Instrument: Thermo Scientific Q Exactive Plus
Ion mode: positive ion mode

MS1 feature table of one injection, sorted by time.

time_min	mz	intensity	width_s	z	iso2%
10.15	701.4289	8.6e5	4	2	-
10.15	584.0124	7.6e5	6	3	-
10.15	520.2386	4.8e5	5	1	-
10.16	589.6866	1.1e6	5	3	-
10.16	467.9554	6.3e5	5	-	-
10.16	462.2799	4.6e5	6	3	-
10.17	614.3775	3.1e6	3	3	-
10.17	620.0529	3.0e6	3	3	-
10.17	608.7019	2.3e6	3	3	-
10.17	456.7784	2.1e6	3	2	-
10.17	461.0351	2.0e6	4	2	-
10.17	469.5482	2.0e6	3	2	-
10.17	465.5425	2.0e6	3	1	-
10.17	465.2918	1.9e6	3	2	-
10.17	461.2858	1.9e6	3	-	-
10.17	457.0293	1.8e6	3	-	-
10.17	469.7991	1.6e6	3	-	-
10.17	474.5572	8.9e5	4	-	-
10.17	591.0211	7.8e5	6	3	-
10.17	466.0440	5.2e5	3	-	-
10.17	461.7873	4.5e5	3	-	-
10.17	457.5310	4.5e5	3	-	-
10.19	256.1455	2.7e6	3	2	-
10.19	511.2832	4.4e5	3	-	-
10.20	615.7129	3.1e6	6	3	-
10.20	610.0374	1.2e6	5	3	-
10.20	604.3620	1.1e6	4	3	-
10.21	598.6870	9.4e5	5	3	-
10.21	605.6963	7.5e5	6	3	-
10.21	932.5053	7.3e5	5	1	-
10.23	466.7565	2.7e6	5	2	-
10.23	472.0416	2.5e6	3	2	-
10.23	634.7282	2.5e6	3	3	-
10.23	629.0526	2.5e6	3	3	-
10.23	476.2982	2.2e6	3	2	-
10.23	467.7849	2.2e6	3	2	-
10.23	472.2928	2.2e6	3	1	-
10.23	488.3062	2.2e6	10	3	-
10.23	480.8055	2.1e6	3	-	-
10.23	468.0359	2.1e6	3	-	-
10.23	476.5490	2.0e6	4	-	-
10.23	480.5549	2.0e6	3	2	-
10.23	623.3772	1.8e6	3	3	-
10.23	431.2436	1.6e6	6	2	-
10.23	458.2432	1.6e6	5	2	-
10.23	485.5637	1.1e6	4	-	-
10.23	422.7303	8.2e5	6	2	-
10.23	476.9552	6.7e5	5	-	-
10.23	482.6306	6.6e5	5	3	-
10.23	723.4420	6.1e5	4	2	-
10.23	472.7940	5.4e5	3	2	-
10.23	481.3074	5.4e5	3	-	-
10.23	468.5372	5.2e5	3	-	-
10.23	477.0503	5.2e5	3	-	-
10.23	414.2171	4.7e5	6	2	-
10.25	630.3882	2.4e6	6	3	-
10.25	624.7128	9.9e5	6	3	-
10.25	119.0855	8.1e5	6	-	-
10.25	613.3631	6.0e5	6	3	-
10.27	477.3007	1.1e6	3	2	-
10.27	477.5508	1.1e6	3	2	-
10.27	619.0373	8.5e5	4	3	-
10.27	460.2464	6.6e5	8	-	-
10.27	244.1457	6.4e5	3	-	-
10.27	460.2734	4.8e5	5	2	-
10.27	460.5242	4.7e5	4	-	-
10.27	478.2902	4.5e5	7	3	-
10.27	464.5302	4.3e5	4	2	-
10.28	655.0791	4.0e6	3	3	-
10.28	487.3049	2.8e6	3	2	-
10.28	487.5556	2.8e6	3	-	-
10.28	483.0482	2.7e6	3	2	-
10.28	491.8122	2.7e6	3	-	-
10.28	483.2990	2.7e6	4	-	-
10.28	491.5614	2.6e6	3	2	-
10.28	478.7915	2.5e6	3	2	-
10.28	479.0424	2.3e6	3	-	-
10.28	649.4037	1.7e6	3	3	-
10.28	496.5702	1.7e6	4	-	-
10.28	643.7281	1.7e6	3	3	-
10.28	638.0526	1.3e6	3	3	-
10.28	620.3717	6.6e5	6	3	-
10.28	488.0570	6.6e5	3	-	-
10.28	492.3141	6.0e5	3	-	-
10.28	483.8003	5.7e5	4	-	-
10.28	479.5441	5.4e5	3	-	-
10.28	466.3161	4.9e5	4	-	-
10.29	502.9813	2.3e6	5	3	-
10.29	497.3058	1.1e6	4	3	-
10.29	491.6305	7.5e5	5	3	-
10.29	299.1391	6.2e5	4	-	-
10.29	485.9551	5.3e5	4	3	-
10.29	374.1808	5.3e5	4	-	-
10.29	564.2647	5.2e5	4	-	-
10.29	745.4551	4.7e5	4	2	-
10.29	317.1497	4.5e5	4	-	-
10.31	488.7696	3.0e6	5	2	-
10.31	480.2563	1.8e6	3	2	-
10.31	645.0634	1.8e6	6	3	-
10.31	471.2800	6.5e5	9	2	-
10.31	633.7124	5.8e5	5	3	-
10.31	628.0383	5.7e5	5	3	-
10.31	438.2333	5.0e5	9	2	-
10.31	976.5316	4.6e5	4	1	-
10.32	488.5572	1.4e6	6	-	-
10.32	488.8075	9.4e5	4	-	-
10.32	444.7433	8.5e5	6	2	-
10.32	639.3882	7.4e5	6	3	-
10.32	484.3008	6.5e5	5	-	-
10.32	475.5363	6.1e5	4	2	-
10.32	635.0469	5.5e5	6	3	-
10.32	471.5307	5.3e5	4	-	-
10.32	479.7934	5.2e5	6	2	-
10.32	480.0438	5.0e5	4	1	50
10.32	475.7878	5.0e5	4	-	-
10.32	436.2302	4.8e5	6	2	-
10.33	669.7542	3.1e6	4	3	-
10.33	502.5676	2.8e6	4	2	-
10.33	498.3110	2.8e6	4	2	-
10.33	494.3053	2.8e6	4	-	-
10.33	502.8184	2.7e6	4	-	-
10.33	494.0545	2.5e6	4	2	-
10.33	498.5619	2.4e6	4	-	-
10.33	489.7979	2.3e6	4	2	-
10.33	490.0486	2.3e6	4	2	-
10.33	507.5764	2.2e6	4	-	-
10.33	453.2566	1.9e6	6	2	-
10.33	464.2827	1.4e6	4	1	-
10.33	658.4032	1.4e6	4	3	-
10.33	664.0787	1.3e6	4	3	-
10.33	517.3298	1.1e6	4	-	-
10.33	652.7279	1.1e6	4	3	-
10.33	482.2915	9.3e5	5	-	-
10.33	500.3025	7.6e5	4	-	-
10.33	382.2797	6.4e5	10	1	-
10.33	494.8067	6.0e5	4	-	-
10.33	499.0632	5.9e5	4	-	-
10.33	492.9659	5.6e5	6	-	-
10.33	995.6145	4.5e5	3	2	-
10.36	517.6567	2.3e6	4	3	-
10.36	659.7387	1.5e6	6	3	-
10.36	511.9813	8.8e5	4	-	-
10.36	482.2594	8.3e5	9	2	-
10.36	506.3059	7.4e5	2	3	-
10.36	654.0632	6.3e5	5	3	-
10.36	500.6302	4.5e5	5	3	-
10.36	221.1900	4.4e5	4	-	-
10.37	509.5685	2.9e6	4	-	-
10.37	513.8250	2.8e6	4	-	-
10.37	505.0610	2.8e6	4	2	-
10.37	500.8044	2.7e6	4	2	-
10.37	509.3177	2.6e6	4	2	-
10.37	684.4298	2.2e6	4	3	-
10.37	518.5830	1.9e6	4	-	-
10.37	499.3127	1.9e6	6	2	-
10.37	499.5636	1.7e6	6	-	-
10.37	678.7541	1.1e6	4	3	-
10.37	673.0786	1.0e6	4	3	-
10.37	501.5572	7.7e5	4	-	-
10.37	495.3072	7.3e5	4	-	-
10.37	505.8133	7.2e5	4	-	-
10.37	482.5371	6.4e5	4	-	-
10.37	491.0504	6.4e5	5	1	42
10.37	486.7940	6.0e5	4	2	-
10.37	486.5433	5.9e5	6	2	-
10.39	505.3119	2.8e6	4	1	-
10.39	501.0552	2.6e6	4	-	-
10.39	513.5741	2.6e6	4	2	-
10.39	514.3265	8.7e5	4	-	-
10.39	667.4031	7.6e5	4	3	-
10.39	510.0698	6.2e5	4	-	-
10.39	649.7225	5.5e5	6	3	-
10.40	510.7824	2.9e6	4	2	-
10.40	502.2691	1.4e6	4	2	-
10.40	507.6411	6.7e5	5	3	-
10.41	510.5700	2.0e6	6	-	-
10.41	510.3193	2.0e6	6	2	-
10.41	532.6663	1.6e6	4	3	-
10.41	674.4141	1.0e6	6	3	-
10.41	526.6565	9.7e5	5	3	-
10.41	497.8006	7.1e5	4	-	-
10.41	497.5497	7.1e5	5	2	-
10.41	493.5437	6.4e5	5	-	-
10.41	451.2146	5.7e5	4	-	-
10.41	511.0716	4.5e5	6	-	-
10.43	512.0617	3.2e6	3	-	-
10.43	516.3183	3.1e6	3	-	-
10.43	511.8110	3.1e6	3	2	-
10.43	524.8316	3.0e6	3	-	-
10.43	520.5750	3.0e6	4	-	-
10.43	516.0676	3.0e6	3	2	-
10.43	520.3240	2.9e6	3	2	-
10.43	524.5807	2.8e6	3	2	-
10.43	529.5895	1.9e6	4	-	-
10.43	699.1051	1.5e6	5	3	-
10.43	512.5635	9.5e5	3	-	-
10.43	687.7543	9.0e5	3	3	-
10.43	521.0763	8.3e5	4	-	-
10.43	525.3336	7.9e5	3	-	-
10.43	516.8199	7.9e5	4	-	-
10.43	501.8067	7.3e5	6	2	-
10.43	520.9811	7.3e5	4	-	-
10.43	693.4295	6.8e5	4	3	-
10.43	502.0569	6.8e5	5	-	-
10.43	682.0788	6.7e5	3	3	-
10.43	493.2963	6.6e5	10	2	-
10.43	458.2431	6.0e5	6	-	-
10.43	467.2581	5.3e5	6	2	-
10.43	227.1278	5.1e5	5	-	-
10.44	420.2590	4.4e5	5	-	-
10.45	504.2725	8.7e5	10	2	-
10.45	664.3983	4.9e5	6	3	-
10.47	521.3266	2.1e6	6	2	-
10.47	521.5766	2.1e6	6	-	-
10.47	517.0695	9.9e5	6	2	-
10.47	508.8070	9.7e5	4	1	-
10.47	504.2999	9.1e5	5	2	-
10.47	512.8129	8.6e5	6	2	-
10.47	508.5565	8.6e5	6	2	-
10.47	513.0636	8.4e5	5	1	32
10.47	504.5502	8.2e5	3	-	-
10.47	517.3203	7.7e5	5	-	-
10.47	689.0895	7.6e5	6	3	-
10.47	462.2668	7.0e5	4	1	-
10.47	522.0781	6.2e5	6	-	-
10.47	375.1073	6.2e5	3	-	-
10.47	522.3146	5.4e5	6	3	-
10.47	345.2271	4.5e5	4	-	-
10.47	677.7386	4.4e5	4	3	-
10.48	527.3250	3.4e6	4	-	-
10.48	527.0740	3.2e6	3	2	-
10.48	531.5815	3.1e6	4	-	-
10.48	523.0683	3.1e6	4	-	-
10.48	535.8380	3.1e6	4	-	-
10.48	531.3308	3.0e6	3	2	-
10.48	535.5873	3.0e6	4	2	-
10.48	522.8173	3.0e6	4	2	-
10.48	532.7955	2.8e6	4	2	-
10.48	540.5960	2.1e6	4	-	-
10.48	547.0072	2.0e6	4	3	-
10.48	524.2823	1.7e6	4	2	-
10.48	480.2775	1.5e6	4	1	-
10.48	713.7804	1.3e6	4	3	-
10.48	541.3316	1.1e6	4	3	-
10.48	527.8265	9.6e5	3	-	-
10.48	523.5701	9.2e5	4	-	-
10.48	532.0830	8.3e5	3	-	-
10.48	535.6562	8.0e5	4	3	-
10.48	536.3401	7.4e5	5	-	-
10.48	1031.5898	7.2e5	3	-	-
10.48	696.7541	5.8e5	3	3	-
10.48	702.4297	5.8e5	4	3	-
10.48	708.1050	5.7e5	4	3	-
10.48	301.1546	5.3e5	4	-	-
10.48	538.2804	4.7e5	5	1	-
10.48	529.9812	4.4e5	4	3	-
10.49	513.8132	5.7e5	6	2	-
10.49	609.3276	4.8e5	9	1	-
10.51	532.3322	2.3e6	10	2	-
10.51	482.2285	6.4e5	7	-	-
10.51	703.7649	6.4e5	6	3	-
10.51	533.0849	6.1e5	6	-	-
10.52	538.3315	2.9e6	3	-	-
10.52	546.8447	2.9e6	4	-	-
10.52	538.0807	2.9e6	3	2	-
10.52	542.5880	2.8e6	3	-	-
10.52	546.5937	2.7e6	3	2	-
10.52	542.3370	2.5e6	4	2	-
10.52	532.5832	2.5e6	6	-	-
10.52	534.0749	2.4e6	3	2	-
10.52	533.8237	2.3e6	4	-	-
10.52	551.6025	2.2e6	3	-	-
10.52	728.4558	1.1e6	3	3	-
10.52	526.2855	8.8e5	8	2	-
10.52	519.8140	8.6e5	4	1	26
10.52	538.8331	8.5e5	3	-	-
10.52	523.8196	7.9e5	6	2	-
10.52	528.3268	7.7e5	6	-	-
10.52	519.5631	7.6e5	5	2	-
10.52	524.0704	7.3e5	5	-	-
10.52	515.3062	7.2e5	9	2	-
10.52	543.0898	7.1e5	4	-	-
10.52	515.5570	7.0e5	5	1	-
10.52	717.1047	4.7e5	3	3	-
10.53	418.2070	6.5e5	4	-	-
10.53	536.9919	6.0e5	6	-	-
10.55	561.6832	2.2e6	4	3	-
10.55	556.0079	7.8e5	4	-	-
10.55	525.0711	6.6e5	5	-	-
10.55	550.3324	5.8e5	3	3	-
10.55	524.8204	5.8e5	6	2	-
10.55	544.6566	4.4e5	5	3	-
10.56	544.8305	2.5e6	4	2	-
10.56	557.6008	2.4e6	4	2	-
10.56	543.5897	2.4e6	6	-	-
10.56	553.3438	2.4e6	4	2	-
10.56	549.0872	2.4e6	4	2	-
10.56	543.3389	2.3e6	6	2	-
10.56	554.8091	2.3e6	4	2	-
10.56	546.2954	1.3e6	4	2	-
10.56	530.8201	9.4e5	5	-	-
10.56	539.0826	8.3e5	6	2	-
10.56	535.0767	8.2e5	5	-	-
10.56	526.3131	8.0e5	6	2	-
10.56	530.5697	8.0e5	5	2	-
10.56	526.5636	8.0e5	4	-	-
10.56	549.8396	8.0e5	4	-	-
10.56	534.8261	8.0e5	6	2	-
10.56	539.3335	7.2e5	6	-	-
10.56	554.0964	7.0e5	4	-	-
10.56	544.0914	6.6e5	6	-	-
10.56	718.4405	4.8e5	6	3	-
10.57	549.3381	2.7e6	4	1	-
10.57	557.8517	2.6e6	4	-	-
10.57	545.0814	2.4e6	4	-	-
10.57	562.6095	2.4e6	4	-	-
10.57	553.5946	2.4e6	4	-	-
10.57	743.1314	8.1e5	4	3	-
10.57	558.3533	7.3e5	3	-	-
10.57	545.5834	7.2e5	4	-	-
10.59	407.2790	3.0e6	4	1	-
10.59	551.6672	5.5e5	6	3	-
10.60	568.6070	2.6e6	4	2	-
10.60	554.3457	2.4e6	6	2	-
10.60	554.5965	2.3e6	6	-	-
10.60	576.6927	1.9e6	3	-	-
10.60	519.7972	1.1e6	5	-	-
10.60	550.0890	9.2e5	6	2	-
10.60	548.2984	9.2e5	8	2	-
10.60	570.6829	8.8e5	3	3	-
10.60	569.3596	8.7e5	4	-	-
10.60	577.0270	8.7e5	3	-	-
10.60	541.5760	7.1e5	5	2	-
10.60	565.0075	6.8e5	4	-	-
10.60	555.0982	6.1e5	6	-	-
10.60	535.8262	5.9e5	6	2	-
10.60	511.2842	5.3e5	6	-	-
10.60	536.0774	4.9e5	6	2	-
10.61	564.6012	2.8e6	4	-	-
10.61	568.8579	2.8e6	4	-	-
10.61	560.0938	2.5e6	4	2	-
10.61	560.3448	2.4e6	4	2	-
10.61	564.3501	2.4e6	4	2	-
10.61	555.8370	2.2e6	4	2	-
10.61	556.0879	2.1e6	4	1	-
10.61	573.6157	2.1e6	4	-	-
10.61	565.1026	8.5e5	4	-	-
10.61	541.8267	7.2e5	4	1	-
10.61	757.8066	7.1e5	4	3	-
10.61	546.0832	6.8e5	5	-	-
10.61	556.5898	6.7e5	4	2	-
10.61	537.5697	6.4e5	5	1	-
10.61	537.3224	6.4e5	10	2	-
10.63	576.8216	2.2e6	4	2	-
10.63	568.3084	1.3e6	4	2	-
10.63	464.2848	4.4e5	4	1	-
10.64	565.3524	1.9e6	6	2	-
10.64	552.5821	7.9e5	5	2	-
10.64	547.0840	6.9e5	6	-	-
10.64	548.3260	5.3e5	6	2	-
10.64	579.6822	5.2e5	4	3	-
10.64	546.8325	5.2e5	6	2	-
10.65	579.8642	2.5e6	4	2	-
10.65	575.6076	2.4e6	4	-	-
10.65	584.6220	2.4e6	3	-	-
10.65	579.6133	2.3e6	4	2	-
10.65	571.1002	2.2e6	4	2	-
10.65	571.3510	2.2e6	4	2	-
10.65	565.6027	2.2e6	6	2	-
10.65	567.0942	2.0e6	4	-	-
10.65	575.3569	1.9e6	4	2	-
10.65	566.8432	1.8e6	4	2	-
10.65	591.0334	1.8e6	4	3	-
10.65	585.3582	9.0e5	4	3	-
10.65	552.8328	8.1e5	5	-	-
10.65	576.1091	7.5e5	4	-	-
10.65	548.5764	7.5e5	5	1	-
10.65	567.5961	6.7e5	4	-	-
10.65	772.4819	5.4e5	3	3	-
10.67	213.1484	4.8e5	11	-	-
10.68	271.0599	3.1e6	4	1	-
10.68	576.3584	2.2e6	9	2	-
10.68	541.8097	1.0e6	6	2	-
10.68	195.1379	9.1e5	11	1	-
10.68	570.3115	8.5e5	8	2	-
10.68	558.0907	6.4e5	5	-	-
10.68	230.1751	5.6e5	10	-	-
10.68	557.8395	5.5e5	5	2	-
10.68	533.2971	4.8e5	6	2	-
10.68	524.2820	4.6e5	6	2	-
10.68	787.1570	4.5e5	4	3	-
10.69	590.8708	2.8e6	3	-	-
10.69	582.3575	2.7e6	3	-	-
10.69	590.6197	2.4e6	3	2	-
10.69	578.1007	2.3e6	3	-	-
10.69	586.6141	2.3e6	4	-	-
10.69	586.3629	2.1e6	4	2	-
10.69	582.1067	2.1e6	3	2	-
10.69	576.6092	2.0e6	6	2	-
10.69	595.6286	1.9e6	4	-	-
